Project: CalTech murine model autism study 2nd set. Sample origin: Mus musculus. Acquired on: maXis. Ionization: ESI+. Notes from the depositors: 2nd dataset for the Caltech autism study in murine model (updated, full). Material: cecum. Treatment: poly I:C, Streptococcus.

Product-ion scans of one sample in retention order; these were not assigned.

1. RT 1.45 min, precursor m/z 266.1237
Mid: [86.0989, 90.0678, 120.0797, 124.0816, 136.0754, 152.0629, 152.0821, 193.0571, 195.1562, 197.1006, 247.1060]
High: [120.0441, 263.1532]
Top: [150.0762]

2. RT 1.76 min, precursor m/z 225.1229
Mid: [129.0682, 191.1046, 201.0589, 206.0802]
High: [84.0802, 126.0539, 134.0997, 149.0922, 180.1052, 193.1370, 197.1313, 201.1224, 207.1034]
Top: [225.1196]

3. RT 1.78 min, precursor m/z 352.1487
Mid: [102.0536, 148.0690, 185.1010, 231.1225, 350.1269]
High: [120.0815, 130.0878, 166.0874, 187.0710, 333.1443, 342.1834, 350.1540, 350.2103]
Top: [352.1436]

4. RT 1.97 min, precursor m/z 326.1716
High: [107.0545, 129.1038, 130.0847, 136.0764, 152.0716, 182.0839, 211.1512, 212.0895, 324.2044]
Top: [86.0994, 120.0811, 324.1506, 324.1792, 326.1672]

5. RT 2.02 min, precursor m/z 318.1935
Mid: [114.0651, 129.1025, 136.0756, 150.0546, 157.0836, 159.1100, 171.1147, 180.0768, 187.1070, 301.1259, 306.0841]
High: [86.0965, 316.1730]
Top: [318.1922]

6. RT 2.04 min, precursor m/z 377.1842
Mid: [84.0452, 84.0812, 116.0680, 129.0985, 132.0987, 201.1219, 255.1032, 359.1626, 375.1036, 375.2134]
High: [120.0820, 263.1382, 375.1602]
Top: [377.1813]

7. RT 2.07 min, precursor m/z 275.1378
Mid: [84.0815, 110.0703, 111.0433, 139.8675, 146.1158, 166.0621, 187.0864, 210.1442, 230.0829, 237.1366, 256.1246, 265.1686, 273.1729]
Top: [275.1406]

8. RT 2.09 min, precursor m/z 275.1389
Low: [114.0647, 152.0070, 178.0852, 186.0531, 188.0632, 202.0908, 224.1008, 245.0674, 246.1015, 256.1424, 258.1083]
Mid: [81.0343, 273.1849]
Top: [275.1369]

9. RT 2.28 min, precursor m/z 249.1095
Low: [112.1098, 118.0665, 178.1006, 191.1160, 237.0887, 240.1428]
Mid: [118.0869, 120.0819, 146.0613, 155.1192, 206.0752, 225.0954, 230.2102]
Top: [249.1086]

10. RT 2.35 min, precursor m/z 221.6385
Low: [126.0616, 133.1022, 134.0827, 150.9993, 202.0480, 203.1089, 204.0634, 205.1215, 212.1052]
Mid: [121.0665, 207.1192, 220.1351]
High: [206.1220]
Top: [107.0496]

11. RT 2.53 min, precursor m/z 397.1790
Low: [140.0685, 148.0631, 159.0939, 235.1573, 273.1205, 315.1638, 352.2025, 379.1837, 382.1501]
Mid: [86.0957, 205.1023, 395.1564, 397.1815]
Top: [234.1483]

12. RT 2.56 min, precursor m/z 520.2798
Low: [86.0985, 110.0679, 112.1112, 173.1264, 215.1425, 263.1411, 277.1898, 518.1501, 518.2299]
Mid: [425.2485, 517.2379, 518.2746]
High: [206.1167]
Top: [520.2814]

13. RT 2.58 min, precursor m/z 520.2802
Mid: [86.0976, 180.1014, 211.1427, 242.1120, 267.0687, 320.1209, 517.2598, 518.1642, 518.2298, 518.2576]
High: [120.0811, 206.1145, 425.2410]
Top: [520.2826]

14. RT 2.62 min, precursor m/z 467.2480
Mid: [116.0714, 191.1228, 200.1377, 233.1321, 235.0963, 287.1424, 327.1323, 362.2101, 432.8642, 449.2382, 465.1703, 465.2124]
High: [465.2656]
Top: [467.2459]

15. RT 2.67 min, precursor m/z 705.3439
Mid: [171.0781, 213.1213, 345.1375, 532.2122, 540.2216, 703.2723]
High: [169.1317, 326.1721, 441.1961, 512.2653, 701.8481, 702.2910, 703.3431]
Top: [705.3478]

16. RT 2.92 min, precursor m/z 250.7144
Mid: [112.0829, 156.0782, 200.1556, 203.1113, 203.1480, 208.1775]
High: [159.1153, 173.0632, 215.1468, 233.1540, 233.1954, 236.2015, 242.2077]
Top: [250.7151]

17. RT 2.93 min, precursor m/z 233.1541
High: [120.0899, 138.0900, 149.0807, 149.0969, 174.1356, 176.1111, 189.0738, 194.0700, 201.1423, 207.1453, 209.1331, 233.1573]
Top: [192.1284, 216.1336]

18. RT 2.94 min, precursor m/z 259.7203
Mid: [112.0748, 131.0811, 157.0980, 173.0509, 223.0961, 250.7185, 258.1460]
High: [126.0919, 146.1254, 147.1188, 164.1087, 233.1957, 242.2117]
Top: [259.7198]

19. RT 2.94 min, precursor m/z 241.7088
High: [81.0700, 115.0549, 126.0575, 134.0936, 161.1281, 172.1170, 182.0992, 189.1250, 205.1554, 222.1090, 229.0838]
Top: [211.0595, 233.1957, 240.1248]

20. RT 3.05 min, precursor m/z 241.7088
High: [91.0582, 106.1051, 119.0851, 133.0829, 140.1158, 169.9752, 199.1632, 217.1313, 223.1269, 232.7412, 233.2072]
Top: [159.1144, 160.1212, 161.1346]

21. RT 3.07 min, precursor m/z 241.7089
Mid: [93.0719, 119.0846, 185.1344, 192.9850, 210.1850, 212.1716, 232.7779, 234.1953, 239.1814]
High: [133.0998, 143.0786, 159.1124]
Top: [223.1352, 233.1966]

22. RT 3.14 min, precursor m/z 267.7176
High: [85.0301, 125.1012, 140.1047, 156.0694, 158.1073, 171.1180, 175.1537, 213.1611, 240.2030, 243.0773, 266.1102]
Top: [147.1179, 241.1991, 250.2142]

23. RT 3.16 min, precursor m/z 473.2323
Low: [85.0284, 120.0792, 121.0971, 130.0857, 144.1012, 164.0340, 193.1598, 252.1370, 293.2155, 470.2954, 471.1965, 471.2542]
Mid: [251.1284]
Top: [473.2308]

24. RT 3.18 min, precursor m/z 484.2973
Low: [126.0232, 185.1307, 206.1192, 318.2159, 464.3318, 468.2101, 481.2289, 481.2748, 482.1915, 482.2487]
Mid: [156.0763, 438.2988, 482.2893]
Top: [484.3007]

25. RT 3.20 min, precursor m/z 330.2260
Mid: [130.0842, 131.0474, 174.9595, 180.0811, 180.0993, 195.0608, 232.0318, 293.0986, 311.1053, 311.1551, 314.2710, 322.7722]
High: [277.2110]
Top: [330.2245]

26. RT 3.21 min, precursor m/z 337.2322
Low: [126.0903, 179.1503, 186.1603, 212.1741, 271.2420, 289.2542, 319.2411]
Mid: [129.1395, 233.1964, 279.2442, 288.7512]
High: [270.7390]
Top: [270.2387, 288.2487]

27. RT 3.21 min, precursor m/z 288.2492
Mid: [112.1137, 133.1006, 199.1488, 212.1737, 270.2019, 270.2966, 270.8942, 271.2354, 278.2102, 279.2423]
High: [129.1400, 233.1946, 270.7422]
Top: [270.2367]

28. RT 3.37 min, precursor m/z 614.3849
Low: [392.2969, 428.3163, 446.3300, 499.3928, 500.3947, 518.4092, 536.4371, 611.4269]
Mid: [410.3062, 516.4162, 517.4122, 535.4306]
Top: [534.4275, 614.3856]

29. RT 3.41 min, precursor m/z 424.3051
Mid: [133.0995, 145.0994, 157.1017, 227.1393, 291.2118, 293.2255, 422.2108]
High: [352.2627, 353.2551, 370.2748, 371.2564]
Top: [335.2354, 406.2968, 424.3005]

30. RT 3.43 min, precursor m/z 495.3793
Low: [110.0722, 166.0623, 459.3235, 459.3535, 475.2532, 492.2212, 493.2534]
Mid: [337.2491, 448.3423, 478.3708, 493.3011]
High: [477.3655, 493.3931]
Top: [495.3752]

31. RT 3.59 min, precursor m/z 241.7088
High: [81.0674, 105.0703, 107.0496, 112.1132, 161.1342, 192.1580, 198.1569, 211.1478, 213.1782, 227.1812, 234.1880]
Top: [187.1561, 233.1970, 239.1765]

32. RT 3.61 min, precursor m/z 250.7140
Mid: [84.0893, 107.0875, 129.1411, 147.1100, 159.1018, 159.1196, 160.1208, 179.1493, 195.1201, 219.1770, 242.1841, 249.1499]
High: [233.1947]
Top: [242.2109]

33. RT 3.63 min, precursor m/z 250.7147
Mid: [83.0829, 84.0800, 143.0831, 147.1147, 157.1033, 159.1120, 187.1427, 191.1426, 206.1765, 233.1942, 247.0708, 249.1147]
Top: [242.1824, 242.2127]

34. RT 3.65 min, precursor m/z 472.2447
Low: [84.0804, 120.0796, 124.0736, 181.1029, 197.1299, 304.1690, 348.1551, 469.3073, 470.2268, 470.2771]
High: [303.1703, 347.1605]
Top: [180.1027, 472.2436]

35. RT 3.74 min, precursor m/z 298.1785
Low: [120.0795, 127.0921, 152.0694, 178.0915, 212.1331, 269.7204, 279.7378]
Mid: [166.0856, 278.7168, 285.1589, 286.1630]
High: [83.0861]
Top: [126.0919, 298.1803]

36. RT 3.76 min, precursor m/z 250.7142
Mid: [79.0035, 84.0809, 93.0686, 110.0711, 141.1003, 145.1159, 161.1297, 170.1121, 176.0797, 187.0937, 237.1845, 239.8047, 242.2206]
Top: [250.7151]

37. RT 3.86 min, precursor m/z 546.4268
Low: [171.1116, 180.1004, 237.1610, 253.1953, 427.3702, 428.3626, 445.3850, 527.3560, 543.2733, 544.2614, 544.3477, 544.4225]
Mid: [543.3464]
Top: [546.4276]

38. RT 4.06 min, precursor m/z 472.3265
Low: [85.0308, 86.0964, 119.0874, 149.0938, 157.0995, 158.1136, 180.1015, 275.1957, 287.1341, 359.2261, 454.3112, 470.2609, 470.3383]
Top: [472.3270]

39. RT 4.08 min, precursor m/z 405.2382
Low: [83.0860, 120.0813, 123.0791, 126.0893, 189.1300, 216.1371, 267.1672, 353.2530, 386.2122, 387.2283, 405.2329]
Mid: [181.1055]
High: [305.1864]
Top: [180.1021]

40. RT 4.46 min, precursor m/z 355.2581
High: [81.0361, 95.0856, 119.0842, 133.1049, 137.1321, 227.1891, 305.1301]
Top: [109.1010, 131.0822, 145.1003, 149.0995, 213.1637, 287.1193, 293.2141]

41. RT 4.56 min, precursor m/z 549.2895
High: [95.0856, 119.0856, 133.1022, 159.1185, 171.1190, 173.1306, 189.1642, 203.1828, 271.1765, 451.3202, 469.3390, 533.3005, 546.4249]
Top: [549.2880]

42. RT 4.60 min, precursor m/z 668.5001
Low: [157.0592, 207.1257, 402.2849, 428.3529, 607.3103, 629.3901, 630.4095, 650.4991, 651.4900, 666.4172]
Mid: [665.4209]
High: [206.1180, 666.4841]
Top: [668.5024]

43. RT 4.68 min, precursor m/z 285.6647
Mid: [156.0793, 162.0204, 162.1129, 197.1370, 224.1252, 233.1263, 242.1324, 269.1882, 283.1513]
High: [215.1193, 251.1365, 260.1441, 263.1556]
Top: [272.1569]

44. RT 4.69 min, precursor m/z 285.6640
Mid: [234.1327, 242.1335, 264.1426]
High: [162.1108, 201.1179, 224.1242, 242.0976, 251.1404, 254.1417, 260.1516, 272.1573, 283.1745]
Top: [215.1192, 233.1316]

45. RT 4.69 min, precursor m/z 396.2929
Mid: [131.0873, 170.1102, 194.1146, 195.1062, 245.1915, 357.2816, 359.2677, 361.2915, 364.2151, 376.2769, 378.2404, 379.2917]
High: [396.2931]
Top: [377.2782]

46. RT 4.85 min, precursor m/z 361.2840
Low: [157.1031, 163.0755, 175.1116, 239.1162, 245.1924, 290.2091, 341.2433, 341.3193, 344.2663, 345.2608, 359.2570]
Mid: [324.2877]
High: [359.3230]
Top: [361.2855]

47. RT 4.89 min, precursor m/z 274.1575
Mid: [81.0716, 196.0939, 206.1165, 215.1164, 225.1342, 241.1152, 242.1205, 244.1311, 259.1730, 272.2587]
High: [233.1325, 263.1506, 272.1563]
Top: [224.1277]

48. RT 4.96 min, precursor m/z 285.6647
Mid: [145.1016, 206.1158, 209.9309, 242.1350, 245.1400, 272.1178, 272.1517, 274.1563]
High: [215.1181, 233.1321, 251.1396, 254.1433, 263.1540]
Top: [224.1258]

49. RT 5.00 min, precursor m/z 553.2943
Low: [130.0845, 144.0969, 159.1228, 175.1507, 331.1933, 437.3438, 506.3420, 520.3221, 550.3511, 550.4157, 551.3211]
Mid: [536.3500, 537.3638]
Top: [553.2960]

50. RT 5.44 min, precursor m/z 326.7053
Mid: [133.1025, 217.1402, 232.1506, 250.1675, 256.1591, 265.1710, 292.1792, 299.1495, 304.1888, 306.1875]
High: [241.1519, 315.6965]
Top: [303.6874, 315.1978]

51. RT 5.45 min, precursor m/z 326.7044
Mid: [208.1372, 241.1501, 244.1533, 263.1353, 274.1659, 294.6893, 303.1685, 304.1949, 315.6911, 324.2018, 326.7059]
High: [265.1649, 303.6864]
Top: [315.1939]

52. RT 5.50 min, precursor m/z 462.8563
Low: [161.1327, 408.8245, 427.8393, 428.3345]
Mid: [271.2075, 394.3106, 418.3299, 418.8363, 427.3394, 436.8481]
High: [417.8304, 426.8326, 436.3416]
Top: [435.8422]

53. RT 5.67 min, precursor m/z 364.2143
Low: [98.9775, 119.0837, 175.1480, 201.1653, 332.7053, 341.1943, 344.7018]
Mid: [158.9982, 177.0081, 332.1945, 353.7043]
High: [343.6996, 353.2077]
Top: [352.7067]

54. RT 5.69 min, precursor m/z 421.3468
Mid: [121.1004, 131.0881, 135.1192, 149.1324, 161.1332, 189.1683, 201.1646, 255.1656, 267.2001, 313.2495, 412.2165, 412.7113, 419.2885]
Top: [421.3412]

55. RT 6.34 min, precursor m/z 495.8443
Low: [95.0838, 161.1307, 213.1606, 437.8591]
Mid: [165.0909, 394.3056, 411.8475, 441.3310]
High: [411.3429, 420.3454, 429.3541]
Top: [410.8375, 419.8449, 428.8513]

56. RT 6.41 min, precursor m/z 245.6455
Mid: [81.0723, 121.0651, 133.1051, 185.1009, 188.1551, 197.0993, 233.1473, 235.1414, 237.1457, 243.1449, 244.1348]
High: [107.0874]
Top: [225.1319, 234.1383]

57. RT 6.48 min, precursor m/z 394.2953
Low: [161.1367, 182.0196, 187.1472, 201.0875, 207.0166, 228.1468, 229.1579, 335.2176, 357.2772, 372.1940, 388.1973, 392.1579]
Mid: [96.0460]
Top: [394.2944]

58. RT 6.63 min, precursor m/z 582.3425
Low: [144.0638, 147.0607, 175.0555, 245.1566, 337.2557, 373.2737, 546.3207, 579.3949]
Mid: [174.0549, 193.0690, 356.2649]
High: [146.0596, 355.2632]
Top: [192.0648]

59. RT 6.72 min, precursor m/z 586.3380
Low: [142.0270, 152.0699, 253.2722, 439.3610, 495.2927, 583.3086]
Mid: [192.0656, 207.0037, 270.2782, 287.0727, 494.2909]
High: [252.2674, 286.0681]
Top: [586.3365]

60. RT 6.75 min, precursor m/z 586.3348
Low: [86.0608, 184.0412, 207.0027, 253.2703, 270.2838]
Mid: [243.0243, 268.0535, 287.0703, 350.2435, 495.2975]
High: [252.2677, 494.2872]
Top: [286.0672, 586.3353]

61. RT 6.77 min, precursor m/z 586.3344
Low: [226.0475, 270.2827, 583.2971]
Mid: [253.2720, 350.2449, 494.2818, 568.3370, 571.2936, 583.3630, 584.3803, 584.4094]
High: [252.2695]
Top: [286.0692, 586.3403]

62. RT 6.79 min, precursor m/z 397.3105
Mid: [85.0283, 119.0890, 135.1164, 149.1346, 159.1164, 161.1310, 175.1475, 187.1524, 193.1213, 243.1758, 379.3018, 383.3000, 395.2897]
Top: [397.3151]

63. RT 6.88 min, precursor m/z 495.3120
Low: [124.0427, 135.1174, 199.1461, 217.1418, 218.1966, 235.0937, 299.2528, 313.2820, 409.3467, 411.2500, 475.3256, 493.2681, 493.3843]
Top: [495.3068]

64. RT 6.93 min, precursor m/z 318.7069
Low: [119.0848, 133.1042, 239.1567, 248.1585, 266.1696, 307.1630, 308.2005, 316.7071, 318.7076]
Mid: [286.6881, 295.6962, 316.2048]
High: [307.6999]
Top: [307.2001]

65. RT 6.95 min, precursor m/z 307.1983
Mid: [133.1003, 171.1268, 187.1475, 229.1412, 230.1549, 239.1582, 248.1616, 257.1671, 266.1247, 286.9028, 292.0976, 296.2016, 297.2409]
Top: [307.1988]

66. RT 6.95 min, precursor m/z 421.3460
Low: [177.1296, 401.2236]
Mid: [124.0394, 131.0867, 133.1035, 136.1181, 201.1682, 203.1835, 213.1609, 216.1854, 401.3326, 419.2226, 419.2841]
Top: [421.3482]

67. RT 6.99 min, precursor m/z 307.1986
Mid: [109.1000, 141.0204, 145.0144, 159.1153, 187.1026, 214.2408, 219.1347, 221.0344, 257.1153, 257.1614, 284.2025, 305.2986]
High: [295.6933]
Top: [307.2003]

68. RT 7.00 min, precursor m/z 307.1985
Low: [135.1181, 184.1391, 296.1935]
Mid: [215.1311, 243.1768, 248.1497, 257.1670, 266.1728, 286.6829, 295.6884, 304.7036, 305.0666, 305.1515]
Top: [307.1988]

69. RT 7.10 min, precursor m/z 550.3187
Mid: [126.0211, 142.0234, 192.1076, 219.1751, 290.1423, 332.1815, 398.2310, 412.2466, 508.2487]
High: [191.1053, 205.1199, 400.2520]
Top: [151.0768, 550.3157]

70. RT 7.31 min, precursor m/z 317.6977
Mid: [180.1068, 184.0529, 189.1604, 204.1347, 226.1261, 256.0204, 264.1519, 285.6848, 303.6879, 315.7069, 316.1597]
High: [225.1600, 306.6907]
Top: [306.1894]

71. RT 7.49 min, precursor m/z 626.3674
Low: [207.0050, 243.0269, 287.0680, 293.3057, 310.3066, 311.3066, 390.2771, 507.3716, 535.3226, 623.0328]
Mid: [292.3003, 534.3197]
High: [286.0680]
Top: [626.3676]

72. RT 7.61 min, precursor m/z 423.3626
Mid: [111.0803, 123.1151, 137.1322, 149.1347, 161.1325, 229.1932, 235.1444, 337.2051, 385.3066]
High: [95.0863, 109.1013, 119.0862, 421.3587]
Top: [423.3576]

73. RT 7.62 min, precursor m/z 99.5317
High: [88.0250]
Top: [90.9468]

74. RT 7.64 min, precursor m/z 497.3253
Low: [147.1168, 149.1330, 189.1646, 201.1647, 219.1759, 397.3115, 437.3416, 438.3402]
Mid: [131.0714, 261.1873, 495.3444]
High: [456.3567, 497.3258]
Top: [455.3527]

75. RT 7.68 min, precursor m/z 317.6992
Low: [119.0859, 121.0998, 304.1990]
Mid: [159.1146, 247.1527, 256.1564, 265.1578, 294.6819, 316.1978]
High: [303.6840, 306.6897, 315.6961]
Top: [306.1909, 315.1942]

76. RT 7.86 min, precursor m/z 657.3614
Low: [98.9830, 109.0286, 127.0371, 155.0093, 208.0087, 225.0158, 318.0677, 566.3135]
Mid: [173.0205, 207.0068, 243.0287, 281.0436, 565.3167]
Top: [317.0635]

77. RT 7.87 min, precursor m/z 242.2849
Low: [86.0605, 97.1004, 105.0719, 122.1060, 159.1085, 204.9732, 218.1516, 223.0780, 232.1395, 235.1233, 238.1419]
Mid: [168.1504, 231.1342]
Top: [242.2868]

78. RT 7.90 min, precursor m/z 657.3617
Low: [98.9827, 109.0273, 171.0058, 225.0164, 243.0278, 318.0610, 566.3153, 657.3615]
Mid: [127.0397, 173.0201, 207.0042, 281.0417, 565.3137]
Top: [317.0622]

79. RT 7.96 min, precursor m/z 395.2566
Low: [83.0856, 95.0877, 98.9829, 119.0872, 135.0842, 155.0072, 170.0275, 183.0425, 263.1318, 283.2627]
Mid: [113.0004, 207.2091, 395.2550]
Top: [169.0266]

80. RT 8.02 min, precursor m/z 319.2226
Low: [225.1553, 227.1567, 243.2087, 285.1454, 290.2984, 315.2054, 317.1180]
Mid: [131.0844, 247.1528, 265.1608, 306.6956, 315.6979]
High: [306.1875]
Top: [319.2258]

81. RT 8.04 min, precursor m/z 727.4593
Low: [177.1305, 228.1326, 261.1246, 305.2466, 499.3383, 589.7546, 641.3463, 723.5030, 724.4402, 724.5010, 724.5346, 725.4223, 725.4663]
Top: [727.4611]

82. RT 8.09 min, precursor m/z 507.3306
Low: [98.9894, 131.0709, 155.0084, 171.0673, 269.2488, 281.0776, 421.2192, 435.2348, 472.3595, 493.2812, 505.2944, 505.3355]
Mid: [145.0858]
Top: [507.3292]

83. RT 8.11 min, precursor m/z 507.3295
Low: [131.0735, 136.9243, 151.0780, 165.0797, 281.0739, 421.2173, 422.2238, 427.3261, 488.3155, 488.3560, 493.2966, 505.3246]
Mid: [145.0867]
Top: [507.3307]

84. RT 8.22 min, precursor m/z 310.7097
Low: [97.9923, 135.1234, 288.1980, 308.7073, 310.7119]
Mid: [231.1578, 249.1703, 296.6987, 299.7061, 300.2033, 308.2065]
High: [240.1651, 292.2618]
Top: [299.2010]

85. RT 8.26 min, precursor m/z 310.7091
Low: [116.0002, 135.1169, 296.7012]
Mid: [97.9913, 231.1587, 249.1702, 258.1747, 300.2048, 308.2053, 308.7063]
High: [292.2628, 299.7035]
Top: [240.1643, 299.1999]

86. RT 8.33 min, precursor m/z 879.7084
Low: [417.2381, 422.3374, 442.3719]
Mid: [386.3080, 404.3252, 421.2746, 421.3253, 423.3506, 441.3743, 455.2657, 456.3366]
High: [403.3205, 455.3329]
Top: [385.3114]

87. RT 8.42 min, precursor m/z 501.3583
Low: [163.1485, 194.9623, 201.1573, 212.2370, 267.0157, 361.2315, 368.7252, 423.2647, 441.3786, 498.3500, 499.2725, 499.3779]
Mid: [499.3231]
Top: [501.3542]

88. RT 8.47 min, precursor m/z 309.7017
Low: [115.9999, 266.1742, 287.1911]
Mid: [230.1540, 248.1614, 257.1687, 286.6892, 295.6916, 298.6929, 299.1950, 307.1985, 307.7005]
High: [239.1561]
Top: [298.1944]

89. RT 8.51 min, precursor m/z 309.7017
Low: [286.6886, 287.1881, 296.1897, 299.1957]
Mid: [230.1536, 248.1628, 257.1683, 266.1703, 295.6902, 298.6954, 307.7018]
High: [239.1576, 307.1995]
Top: [298.1945]

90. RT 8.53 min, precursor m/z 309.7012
Low: [266.1752, 287.1911]
Mid: [173.1320, 230.1508, 257.1643, 286.6917, 295.6933, 296.1919, 298.6965, 307.6955]
High: [239.1535, 248.1606, 307.2007]
Top: [298.1922]

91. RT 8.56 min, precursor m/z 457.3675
Low: [121.1023, 123.1176, 159.1182, 161.1305, 175.1498, 245.1924, 422.3509]
Mid: [201.1658, 215.1805, 421.3482, 440.3584, 455.2579]
Top: [439.3584, 457.3642]
